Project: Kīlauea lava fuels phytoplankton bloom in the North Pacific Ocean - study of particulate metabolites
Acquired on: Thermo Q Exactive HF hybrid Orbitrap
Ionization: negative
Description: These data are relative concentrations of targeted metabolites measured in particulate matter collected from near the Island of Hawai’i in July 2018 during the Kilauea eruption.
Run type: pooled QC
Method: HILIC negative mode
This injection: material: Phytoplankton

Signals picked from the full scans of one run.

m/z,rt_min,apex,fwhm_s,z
268.7325,8.78,5.0e5,31,-
61.1147,8.78,4.2e5,14,-
60.8695,8.78,4.1e5,22,-
290.0072,8.83,4.3e5,42,-
278.7165,8.86,8.6e5,32,-
267.7358,8.86,4.2e5,34,-
224.7628,8.90,2.4e6,26,-
220.7667,8.90,1.3e6,26,-
177.8690,8.90,5.4e5,25,-
60.9828,8.92,5.9e5,10,-
179.8437,8.92,3.9e5,40,-
61.1147,8.92,3.8e5,5,-
80.9157,8.94,1.3e8,32,-
78.9177,8.94,1.1e8,31,-
142.9164,8.94,6.4e6,34,-
140.9184,8.94,6.0e6,34,-
178.8436,8.94,2.9e6,43,-
180.8416,8.94,2.9e6,43,-
265.7378,8.94,1.3e6,33,-
226.7608,8.94,5.3e5,25,-
260.7410,8.95,3.4e6,33,-
222.7648,8.95,3.1e6,26,-
280.7145,8.95,8.6e5,32,-
292.0052,8.98,4.5e5,38,-
330.8620,8.98,4.4e5,23,-
155.0012,9.00,4.2e5,10,-
162.8403,9.02,1.0e6,38,-
181.8417,9.02,3.8e5,39,-
264.7369,9.03,1.1e7,33,-
60.9831,9.03,5.8e5,8,-
269.0083,9.05,4.3e5,8,-
267.0103,9.05,3.9e5,8,-
180.8265,9.08,1.5e6,50,-
261.7418,9.08,4.9e5,33,-
61.1147,9.08,4.3e5,9,-
60.8695,9.08,3.9e5,32,-
262.7389,9.10,1.0e7,34,1
266.7348,9.10,4.3e6,33,-
254.8823,9.10,2.2e6,53,-
252.8844,9.10,2.0e6,53,-
